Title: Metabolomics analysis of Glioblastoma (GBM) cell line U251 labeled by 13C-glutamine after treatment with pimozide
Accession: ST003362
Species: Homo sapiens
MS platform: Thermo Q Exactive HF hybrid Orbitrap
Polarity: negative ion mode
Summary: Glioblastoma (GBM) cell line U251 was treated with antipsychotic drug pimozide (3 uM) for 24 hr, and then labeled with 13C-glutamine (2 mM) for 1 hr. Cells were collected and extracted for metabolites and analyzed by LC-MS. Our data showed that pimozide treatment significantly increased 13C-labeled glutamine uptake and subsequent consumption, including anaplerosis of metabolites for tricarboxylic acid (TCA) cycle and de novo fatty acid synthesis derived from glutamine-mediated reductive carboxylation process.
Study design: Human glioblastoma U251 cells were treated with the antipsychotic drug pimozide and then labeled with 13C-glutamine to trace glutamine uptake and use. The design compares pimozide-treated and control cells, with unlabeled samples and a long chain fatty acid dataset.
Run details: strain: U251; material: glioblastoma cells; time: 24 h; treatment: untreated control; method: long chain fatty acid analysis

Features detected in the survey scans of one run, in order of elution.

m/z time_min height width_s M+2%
297.153 8.85 7.9e4 4 -
208.098 8.85 2.9e5 5 -
283.138 8.85 1.5e5 5 -
281.176 8.85 1.2e5 5 -
366.122 8.85 7.9e4 4 -
429.214 8.85 6.2e4 4 -
365.119 8.86 2.6e5 5 -
255.590 8.87 9.9e4 26 -
226.154 8.87 6.3e4 9 -
415.198 8.87 1.1e5 5 -
373.260 8.88 9.4e4 4 -
448.275 8.90 8.5e4 3 -
540.295 8.91 1.6e5 4 -
615.317 8.93 2.4e5 3 9
399.323 8.94 6.4e4 3 -
630.374 8.94 1.8e5 3 -
556.336 8.94 7.7e4 3 -
285.117 8.95 2.4e5 4 -
600.362 8.95 8.4e4 3 -
499.315 8.95 7.6e4 4 -
311.133 8.96 1.1e5 4 -
333.117 8.96 1.2e5 4 -
342.183 8.97 6.7e4 4 -
219.140 8.97 9.4e4 4 -
341.180 8.98 3.1e5 4 -
255.161 9.00 1.8e5 7 -
448.248 9.01 7.5e4 3 -
598.346 9.02 1.2e5 3 -
311.187 9.03 2.8e5 4 -
211.098 9.03 1.6e5 6 -
291.163 9.05 1.0e5 4 -
337.203 9.05 2.7e5 5 -
495.291 9.05 5.8e4 4 -
215.166 9.06 2.2e5 4 -
526.325 9.06 6.5e4 3 -
496.155 9.06 9.5e4 31 -
536.300 9.07 3.2e5 3 6
550.316 9.07 2.3e5 3 -
470.034 9.07 6.4e4 5 -
565.057 9.07 5.7e4 4 -
495.152 9.08 3.4e5 31 -
335.187 9.09 1.1e5 39 -
340.286 9.09 6.8e4 3 -
315.198 9.09 7.4e4 3 -
465.280 9.10 5.6e4 3 -
343.213 9.10 1.2e5 4 -
388.307 9.10 5.7e4 3 -
183.140 9.10 5.6e4 12 -
374.292 9.11 7.5e4 3 -
358.297 9.11 5.8e4 3 -
567.258 9.11 1.8e5 4 -
378.242 9.11 6.5e4 10 -
782.437 9.11 6.3e4 3 -
257.213 9.11 1.1e5 5 -
276.160 9.11 1.0e5 3 -
565.049 9.14 5.7e4 1 -
580.288 9.14 1.3e5 3 -
440.302 9.14 8.0e4 3 -
585.232 9.14 7.7e4 3 -
509.300 9.15 1.6e5 3 -
251.201 9.15 8.6e4 3 -
502.271 9.15 7.6e4 3 -
252.124 9.15 6.0e4 4 -
454.318 9.15 5.7e4 3 -
594.303 9.15 2.1e5 3 -
474.723 9.15 1.4e5 3 -
556.326 9.15 7.1e4 3 -
584.230 9.15 1.9e5 3 -
452.279 9.15 1.3e5 3 -
539.347 9.15 5.6e4 2 -
283.138 9.16 1.5e5 5 -
608.319 9.16 9.1e4 3 -
525.333 9.16 7.2e4 2 -
242.572 9.16 1.3e5 24 -
638.441 9.16 5.9e4 2 -
317.141 9.17 1.0e5 5 -
377.201 9.17 5.6e4 7 -
565.363 9.17 5.6e4 2 -
551.034 9.17 1.0e5 77 -
551.350 9.17 5.9e4 2 -
419.035 9.18 6.0e4 25 -
537.015 9.18 1.1e5 79 -
267.160 9.18 7.9e4 5 -
347.102 9.19 7.6e4 4 -
426.209 9.19 7.2e4 3 -
253.143 9.19 2.6e5 4 -
404.151 9.19 1.8e5 7 -
433.333 9.19 1.4e5 3 -
297.170 9.19 7.5e4 6 -
522.998 9.19 7.2e4 67 -
375.010 9.19 5.6e4 49 -
239.128 9.19 2.7e5 4 -
300.067 9.19 1.8e5 5 -
469.241 9.19 1.2e5 4 -
375.165 9.19 1.1e5 3 -
227.093 9.19 1.1e5 4 -
271.065 9.19 1.0e5 4 -
355.000 9.19 9.5e4 99 -
229.181 9.19 6.2e4 7 -
483.050 9.19 6.1e4 4 -
333.086 9.19 5.7e4 4 -
585.344 9.19 5.4e4 3 -
547.017 9.20 8.0e4 82 -
370.992 9.20 6.2e4 118 -
329.161 9.20 5.8e4 4 -
565.048 9.20 5.5e4 3 -
377.004 9.20 6.2e4 109 -
565.005 9.20 6.1e4 16 -
413.197 9.21 7.2e4 3 -
451.037 9.21 5.4e4 1 -
573.181 9.21 6.9e4 4 -
533.000 9.21 5.4e4 5 -
543.257 9.22 1.7e5 3 -
294.179 9.22 9.6e4 5 -
253.083 9.22 3.6e5 30 -
561.037 9.22 7.6e4 79 -
388.271 9.22 6.8e4 3 -
402.287 9.22 5.7e4 2 -
741.148 9.24 1.0e5 3 -
414.999 9.24 6.0e4 68 -
556.326 9.25 7.5e4 2 -
570.342 9.25 6.1e4 3 -
283.080 9.26 2.7e5 5 -
405.313 9.27 1.2e5 2 -
283.155 9.27 6.3e4 9 -
315.255 9.27 1.9e5 3 -
370.297 9.27 8.0e4 3 -
188.093 9.27 5.4e4 3 -
227.202 9.28 3.7e5 3 10
430.318 9.28 2.4e5 3 14
448.248 9.28 3.6e5 3 -
268.098 9.29 6.8e4 4 -
540.340 9.30 1.6e5 3 -
275.166 9.30 6.5e4 31 -
325.202 9.30 5.5e4 13 -
311.223 9.31 8.3e4 28 -
483.320 9.31 1.8e5 3 -
267.197 9.31 1.2e5 4 -
271.228 9.31 8.5e4 4 -
449.023 9.31 5.5e4 23 -
312.255 9.31 7.5e4 3 -
624.472 9.31 5.8e4 3 -
543.341 9.31 5.9e4 3 -
701.166 9.32 1.1e5 4 -
374.328 9.33 1.6e5 4 -
381.313 9.33 1.1e5 3 -
388.344 9.33 7.9e4 4 -
360.313 9.34 1.3e5 4 -
608.230 9.34 6.7e4 2 -
533.300 9.34 5.4e4 3 -
618.304 9.35 6.9e4 3 -
297.207 9.35 5.7e4 4 -
493.732 9.36 7.3e4 3 -
323.187 9.36 1.4e5 6 -
685.368 9.36 5.7e4 2 -
383.329 9.36 7.1e4 3 -
450.264 9.37 2.7e5 3 -
357.229 9.37 7.2e4 4 -
565.058 9.37 6.2e4 1 -
498.260 9.39 1.8e5 2 -
437.291 9.39 7.5e4 3 -
391.286 9.39 3.3e5 3 8
408.252 9.40 8.5e4 3 -
431.318 9.40 8.1e4 3 -
400.272 9.41 7.7e4 2 -
399.270 9.42 2.8e5 3 -
404.151 9.42 1.9e5 5 -
473.005 9.43 5.7e4 2 -
412.282 9.43 1.0e5 3 -
494.739 9.43 7.7e4 2 -
620.320 9.43 5.5e4 2 -
367.177 9.44 1.2e5 5 -
381.313 9.44 1.0e5 3 -
492.237 9.44 1.1e5 4 -
269.212 9.45 3.2e5 12 -
399.323 9.45 2.4e5 3 -
571.289 9.45 2.4e5 4 -
355.176 9.45 1.6e5 4 -
496.304 9.45 1.6e5 3 -
531.022 9.45 5.8e4 3 -
572.293 9.45 6.9e4 4 -
495.257 9.45 6.1e4 3 -
229.181 9.46 1.1e5 4 -
510.320 9.46 1.0e5 3 -
494.253 9.46 2.7e5 4 -
615.049 9.47 6.4e4 16 -
265.148 9.47 1.7e5 4 -
281.176 9.47 1.3e5 5 -
374.237 9.47 5.9e4 3 -
264.837 9.47 5.8e4 3 -
199.852 9.47 5.5e4 34 -
450.263 9.48 1.2e5 3 -
359.187 9.48 6.8e4 18 -
207.103 9.49 2.0e5 5 -
507.320 9.49 1.2e5 3 -
227.166 9.49 1.4e5 4 -
498.318 9.49 7.4e4 3 -
619.290 9.50 1.3e5 3 -
239.166 9.50 6.9e4 17 -
495.369 9.50 9.2e4 3 -
